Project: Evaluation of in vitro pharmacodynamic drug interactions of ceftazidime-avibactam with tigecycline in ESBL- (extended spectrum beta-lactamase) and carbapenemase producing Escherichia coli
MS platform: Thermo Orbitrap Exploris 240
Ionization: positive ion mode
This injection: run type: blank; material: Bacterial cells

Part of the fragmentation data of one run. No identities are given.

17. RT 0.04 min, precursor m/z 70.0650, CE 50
70.065:100

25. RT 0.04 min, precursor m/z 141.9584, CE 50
58.929:21,68.962:19,70.065:100,96.081:36

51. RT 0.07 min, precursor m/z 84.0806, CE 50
56.049:52,84.081:100

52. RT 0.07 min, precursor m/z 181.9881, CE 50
41.816:90,63.775:92,80.435:100,91.404:99,137.513:88

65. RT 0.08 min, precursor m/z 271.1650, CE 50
68.383:30,77.723:23,92.237:26,214.877:27,228.408:100

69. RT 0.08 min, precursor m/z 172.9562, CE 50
42.879:88,45.534:93,132.830:98,142.492:100

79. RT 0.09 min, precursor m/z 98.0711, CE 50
59.177:31,71.138:35,78.001:38,94.453:40,98.072:100

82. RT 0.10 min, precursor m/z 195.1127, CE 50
46.610:69,46.659:100,53.159:86,79.891:81,120.758:87,121.339:83,134.282:86,155.554:83,175.146:70,195.111:95

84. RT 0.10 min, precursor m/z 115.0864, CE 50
46.804:28,59.737:30,70.065:100

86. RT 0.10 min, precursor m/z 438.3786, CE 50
121.157:72,138.000:73,158.910:74,198.825:72,239.279:100,404.954:84

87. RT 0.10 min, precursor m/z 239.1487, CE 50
65.204:16,69.992:16,74.113:18,108.956:19,110.323:19,117.662:14,152.220:18,228.424:100

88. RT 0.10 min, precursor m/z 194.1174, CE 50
48.248:70,56.863:58,66.546:59,75.865:67,111.230:70,115.147:67,135.043:100

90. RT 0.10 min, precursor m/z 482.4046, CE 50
60.729:42,67.641:45,79.923:41,119.681:40,157.792:38,228.411:100,228.436:52

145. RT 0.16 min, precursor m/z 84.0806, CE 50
56.049:34,84.081:100

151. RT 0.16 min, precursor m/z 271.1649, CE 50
66.284:17,96.518:17,173.448:18,209.368:23,228.411:100

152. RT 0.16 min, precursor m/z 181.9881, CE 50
64.892:90,90.063:99,102.870:96,133.158:97,154.990:100

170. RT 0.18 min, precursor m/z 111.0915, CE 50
111.056:45,111.092:100

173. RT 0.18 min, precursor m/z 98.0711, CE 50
57.045:39,70.065:49,98.071:100

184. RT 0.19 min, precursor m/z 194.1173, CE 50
44.846:100,56.552:87,62.638:84,63.406:97,98.772:95,140.002:97,164.468:94

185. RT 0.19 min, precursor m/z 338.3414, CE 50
65.011:8,78.109:7,223.467:7,228.417:100

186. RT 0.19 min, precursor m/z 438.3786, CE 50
58.915:78,64.964:84,96.082:100,102.024:76,407.007:84

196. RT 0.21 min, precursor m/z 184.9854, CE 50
93.987:100,165.703:91

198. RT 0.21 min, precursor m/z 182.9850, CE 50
43.876:84,57.361:96,114.882:100,121.635:87,173.750:99,174.256:96

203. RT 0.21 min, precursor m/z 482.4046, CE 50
129.835:72,129.878:100,136.181:82,409.714:87

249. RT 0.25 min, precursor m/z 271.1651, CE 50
50.568:31,50.852:33,56.417:35,72.499:36,99.609:38,137.945:37,194.928:37,225.014:31,228.401:52,228.431:100

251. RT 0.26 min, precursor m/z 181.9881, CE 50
47.735:90,68.294:100,162.501:81,179.829:90

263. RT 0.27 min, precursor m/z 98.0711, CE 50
57.475:29,68.849:30,70.065:37,75.072:35,98.071:100

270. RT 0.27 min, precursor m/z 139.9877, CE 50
49.316:90,51.758:85,60.705:89,70.065:89,92.513:86,116.971:93,125.457:100

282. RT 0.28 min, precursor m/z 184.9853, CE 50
49.019:72,52.021:85,56.012:72,57.969:73,62.981:100,85.038:82,108.873:74,130.034:77,143.929:73,178.071:75

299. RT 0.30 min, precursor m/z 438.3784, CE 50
55.449:61,82.426:62,228.407:94,228.430:100

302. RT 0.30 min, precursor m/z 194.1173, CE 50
48.602:77,53.310:76,75.242:74,113.955:73,135.045:92,194.118:100

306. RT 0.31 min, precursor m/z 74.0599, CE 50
56.049:48,74.060:100

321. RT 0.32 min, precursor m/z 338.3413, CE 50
52.643:53,188.185:45,228.420:100

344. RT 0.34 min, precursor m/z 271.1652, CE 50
55.680:41,95.517:58,112.076:55,157.770:40,208.175:48,211.475:47,228.401:51,228.425:100

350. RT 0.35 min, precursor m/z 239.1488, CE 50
56.095:19,189.175:19,228.417:100

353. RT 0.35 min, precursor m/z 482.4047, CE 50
55.950:73,81.857:53,112.676:66,135.484:57,166.744:58,228.413:100

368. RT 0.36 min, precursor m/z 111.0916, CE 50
75.608:36,111.092:100

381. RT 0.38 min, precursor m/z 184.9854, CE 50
53.783:98,74.919:96,84.479:93,111.945:95,154.319:100

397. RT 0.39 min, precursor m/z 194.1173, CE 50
46.808:100,60.988:86,157.953:84

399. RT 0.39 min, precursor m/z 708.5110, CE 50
194.000:85,252.074:100,299.326:92,514.959:98

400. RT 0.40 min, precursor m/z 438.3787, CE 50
158.361:12,228.405:100,228.437:47

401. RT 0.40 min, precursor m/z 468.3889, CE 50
60.087:86,196.935:88,276.120:93,289.240:100

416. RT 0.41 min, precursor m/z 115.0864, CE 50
46.808:29,70.065:100,77.225:29,79.911:35,104.882:32,108.369:36

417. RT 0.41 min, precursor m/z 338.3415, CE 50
51.991:80,93.884:76,150.986:100,231.083:78,316.320:77

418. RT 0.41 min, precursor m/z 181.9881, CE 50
66.423:82,116.981:100,145.097:84

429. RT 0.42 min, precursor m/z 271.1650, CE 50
83.700:25,228.417:100

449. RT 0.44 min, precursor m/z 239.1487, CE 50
66.785:21,81.784:19,103.517:17,171.789:18,228.398:26,228.429:100

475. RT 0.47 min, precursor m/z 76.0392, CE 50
63.695:100

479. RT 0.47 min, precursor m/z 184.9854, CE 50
42.808:100,43.190:88,56.205:90,59.068:85,141.226:91,161.690:96

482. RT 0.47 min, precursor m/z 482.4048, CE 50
51.924:91,63.002:82,210.264:89,255.312:100,391.016:79

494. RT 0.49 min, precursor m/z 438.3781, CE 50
94.434:35,116.075:44,228.407:100,322.008:35,355.409:43

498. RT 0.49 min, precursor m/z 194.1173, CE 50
44.717:67,52.310:65,69.832:78,135.044:100,178.036:74

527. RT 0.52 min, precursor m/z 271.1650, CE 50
53.334:23,66.636:21,92.474:24,113.864:23,228.418:100,239.532:22

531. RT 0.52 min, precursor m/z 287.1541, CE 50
109.040:39,180.081:100,202.781:39,210.763:43

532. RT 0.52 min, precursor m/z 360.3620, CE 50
63.181:38,69.502:37,71.463:33,91.054:100,221.327:40,228.409:84

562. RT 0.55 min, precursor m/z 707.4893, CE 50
151.420:59,228.408:96,228.431:100,357.348:64,423.670:71,636.879:68

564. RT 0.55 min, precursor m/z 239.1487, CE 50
95.205:54,228.403:63,228.427:100

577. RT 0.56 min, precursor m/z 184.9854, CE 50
57.085:100,57.305:84,73.829:80,85.152:82,110.285:86

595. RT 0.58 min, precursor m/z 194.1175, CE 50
45.381:96,53.225:88,53.636:82,56.518:86,70.701:87,98.187:100

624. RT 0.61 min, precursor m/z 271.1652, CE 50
70.065:36,93.617:33,96.210:34,175.414:37,182.474:33,228.402:74,228.432:100

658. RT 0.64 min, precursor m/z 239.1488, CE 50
61.286:35,75.125:31,77.350:30,228.422:100

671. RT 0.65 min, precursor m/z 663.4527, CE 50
91.054:5,251.046:15,327.078:60,383.141:35,439.203:46,495.265:100,551.327:20

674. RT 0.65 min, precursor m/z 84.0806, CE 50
56.050:28,84.081:100

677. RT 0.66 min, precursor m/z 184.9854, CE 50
44.220:92,47.351:84,56.919:88,64.143:82,81.056:100,123.468:87,153.271:86,174.807:94

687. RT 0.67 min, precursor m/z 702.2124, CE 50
91.057:36,149.044:47,223.064:41,225.043:95,266.999:44,281.051:40,285.009:100,299.061:70,355.070:84,359.027:49

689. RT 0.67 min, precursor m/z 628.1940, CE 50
73.047:100,91.057:22,223.064:22,225.043:48,268.977:13,281.051:15,285.010:40,299.062:22,355.070:31,359.029:14

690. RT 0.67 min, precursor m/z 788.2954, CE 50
83.085:62,95.086:100,109.101:72,384.718:35,692.875:42

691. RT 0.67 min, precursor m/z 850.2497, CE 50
91.058:27,149.045:46,225.042:75,267.000:38,268.979:22,281.051:43,285.009:100,299.063:44,355.070:73,359.030:40

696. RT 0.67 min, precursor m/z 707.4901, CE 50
77.003:23,327.079:83,383.139:50,439.204:41,495.267:100,551.327:44,591.945:23,607.391:28

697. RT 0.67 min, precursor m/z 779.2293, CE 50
91.057:74,116.071:92,149.045:98,225.044:87,226.042:66,285.011:100,287.009:81

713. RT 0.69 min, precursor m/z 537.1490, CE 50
73.047:100,149.045:26,150.046:25,225.043:18,281.051:17,282.053:16,282.278:29,299.062:33,300.062:37,344.974:18

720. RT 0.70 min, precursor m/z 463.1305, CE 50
86.118:90,144.811:100,264.310:90,310.753:100

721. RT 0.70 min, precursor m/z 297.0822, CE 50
73.047:84,91.057:24,207.035:17,225.043:34,248.990:22,265.019:43,266.999:100,281.050:76,283.030:92

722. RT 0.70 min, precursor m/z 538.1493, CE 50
73.047:100,91.058:20,149.045:39,151.042:17,167.055:17,225.042:16,283.051:16,299.063:23,301.061:25,346.973:23

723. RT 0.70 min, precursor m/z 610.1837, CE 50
73.047:100,91.058:22,149.045:26,221.085:13,267.001:11,281.053:12,285.010:37,299.062:12,355.070:22,402.964:10

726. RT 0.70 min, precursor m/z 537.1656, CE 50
73.047:100,91.057:21,149.045:58,225.043:15,281.052:22,282.053:23,282.280:14,299.062:43,300.063:34,345.978:15

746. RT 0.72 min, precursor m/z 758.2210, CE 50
91.058:25,149.045:100,225.043:60,225.072:22,281.052:52,285.012:29,299.063:67,324.988:24,344.979:27,360.701:23

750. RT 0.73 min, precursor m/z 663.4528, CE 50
91.054:5,147.117:5,153.070:3,233.036:4,251.047:12,327.078:63,383.141:33,439.203:42,495.266:100,551.328:21

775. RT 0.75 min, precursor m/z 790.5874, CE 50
89.060:46,113.199:9,133.087:18,228.396:32,228.428:100,357.280:11

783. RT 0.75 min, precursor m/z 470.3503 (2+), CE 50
113.324:18,170.736:21,171.138:21,193.378:18,202.041:17,227.990:18,228.378:18,228.422:100,228.443:16

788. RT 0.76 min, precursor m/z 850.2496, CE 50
91.057:25,149.045:57,225.043:85,266.999:45,268.979:46,281.051:42,285.010:100,299.062:59,355.070:89,359.028:53

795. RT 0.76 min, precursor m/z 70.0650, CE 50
42.207:2,70.065:100

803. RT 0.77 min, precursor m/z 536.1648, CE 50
73.047:100,91.057:16,149.045:62,167.055:17,225.043:12,281.051:35,283.029:15,299.062:60,326.964:14,344.976:29

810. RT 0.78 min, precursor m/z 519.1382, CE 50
73.047:100,91.057:19,149.045:51,225.045:15,266.999:14,281.052:30,283.030:14,299.063:35,326.966:14,344.975:29

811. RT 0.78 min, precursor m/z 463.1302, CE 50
63.203:6,68.839:7,89.530:6,114.078:6,196.650:6,228.423:100,234.536:6,320.575:6

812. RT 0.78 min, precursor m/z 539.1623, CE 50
73.047:100,91.058:19,149.045:41,150.047:27,151.043:24,196.022:20,301.060:33,302.062:30,471.952:20

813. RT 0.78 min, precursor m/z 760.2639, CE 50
95.085:57,109.101:70,149.045:100,225.042:92,233.906:38,281.049:57,285.010:51,299.059:54,355.073:45,719.663:42

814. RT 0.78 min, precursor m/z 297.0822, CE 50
73.047:100,94.018:22,155.988:29,225.043:38,265.021:35,266.999:71,281.052:55,283.032:71

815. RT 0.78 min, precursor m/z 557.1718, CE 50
89.060:100,133.086:48,221.815:38,225.834:36

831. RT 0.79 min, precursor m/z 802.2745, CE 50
95.085:59,220.171:41,273.793:46,280.265:100,306.243:49,335.837:54,345.288:43

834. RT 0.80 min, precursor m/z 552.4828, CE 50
82.933:55,171.138:70,234.131:52,328.080:100

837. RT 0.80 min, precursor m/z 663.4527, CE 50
91.054:5,147.117:5,153.070:3,233.036:4,251.047:13,327.078:63,383.141:33,439.203:46,495.265:100,551.328:18

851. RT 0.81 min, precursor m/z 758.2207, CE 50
91.058:33,114.073:26,149.045:100,225.044:57,281.052:57,285.009:26,299.062:65,341.018:36,355.068:27,359.030:31

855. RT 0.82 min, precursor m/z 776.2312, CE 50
91.057:29,149.045:47,225.043:88,266.999:40,268.979:38,281.051:48,285.010:100,299.062:58,355.069:80,359.029:46

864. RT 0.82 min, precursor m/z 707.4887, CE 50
131.893:17,216.786:19,312.275:17,327.078:50,383.144:35,439.201:22,495.262:100,551.330:54

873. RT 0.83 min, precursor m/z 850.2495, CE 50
149.045:41,225.044:56,267.000:30,268.979:29,281.051:30,285.010:100,299.061:49,341.019:23,355.070:81,359.030:52

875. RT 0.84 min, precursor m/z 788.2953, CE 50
91.081:38,95.086:100,109.101:51,155.887:34,168.177:34,427.447:35

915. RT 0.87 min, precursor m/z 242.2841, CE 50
57.070:38,80.401:12,87.269:14,193.559:13,228.403:100,228.435:67,230.744:11

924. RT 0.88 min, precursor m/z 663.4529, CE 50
91.054:4,147.117:5,233.036:3,251.046:12,327.078:72,383.140:30,439.203:47,495.266:100,496.270:3,551.327:17

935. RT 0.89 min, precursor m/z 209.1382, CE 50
113.027:100

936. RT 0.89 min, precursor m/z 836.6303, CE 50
174.185:100,181.593:11,208.212:12,228.420:24,307.254:12

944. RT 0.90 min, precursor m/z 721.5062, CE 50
76.396:67,120.431:66,228.404:81,228.429:100,371.070:69,609.451:67

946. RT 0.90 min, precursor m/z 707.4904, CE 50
218.858:21,327.079:64,383.139:41,495.266:100,551.327:46,620.410:22

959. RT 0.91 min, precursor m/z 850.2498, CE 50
149.045:36,225.045:62,267.000:38,268.977:42,281.052:35,285.011:100,299.063:72,355.070:65,615.492:28,752.574:31

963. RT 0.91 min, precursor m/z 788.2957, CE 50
84.603:6,113.046:7,228.397:36,228.429:100,441.812:7,493.254:7

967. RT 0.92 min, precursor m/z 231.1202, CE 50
72.028:39,72.081:100,86.097:65,133.897:39,231.120:32

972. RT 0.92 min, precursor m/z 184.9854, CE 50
50.979:88,54.301:80,55.399:99,59.477:86,64.527:88,64.726:86,77.556:88,77.628:88,93.451:100

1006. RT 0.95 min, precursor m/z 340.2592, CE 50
80.166:67,84.504:65,118.636:65,130.537:74,168.895:65,228.406:79,228.430:100

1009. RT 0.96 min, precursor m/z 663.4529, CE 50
91.054:4,147.117:6,153.070:4,208.060:3,251.047:8,327.078:73,383.141:33,439.202:50,495.266:100,551.326:18

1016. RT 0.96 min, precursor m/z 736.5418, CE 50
86.566:6,228.406:100,228.438:30,458.188:5,647.939:6

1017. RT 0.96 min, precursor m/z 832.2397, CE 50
123.061:6,194.875:6,228.417:100,337.992:6

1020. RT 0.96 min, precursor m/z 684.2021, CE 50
73.047:100,120.058:52,521.314:57,551.308:48

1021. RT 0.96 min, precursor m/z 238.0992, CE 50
58.195:4,74.380:4,78.053:4,86.841:5,94.151:5,125.015:7,129.221:4,137.697:5,228.417:100

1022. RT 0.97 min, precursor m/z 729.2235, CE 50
90.937:66,91.967:70,129.868:84,207.071:100,279.762:77

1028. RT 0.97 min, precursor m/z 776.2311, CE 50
114.074:40,149.045:62,225.043:100,266.999:66,268.979:56,281.052:50,285.011:78,299.065:39,355.068:46,442.040:38

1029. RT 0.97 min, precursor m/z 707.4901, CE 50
110.239:61,168.340:58,220.333:64,228.402:76,228.425:100,230.938:62,345.050:62,423.561:61

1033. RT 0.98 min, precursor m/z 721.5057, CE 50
76.344:18,110.974:16,184.407:16,185.700:17,200.498:17,228.417:100,416.461:21

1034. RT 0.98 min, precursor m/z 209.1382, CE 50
50.649:78,54.039:94,54.043:76,56.531:76,57.801:73,62.918:100,84.151:66,94.187:72
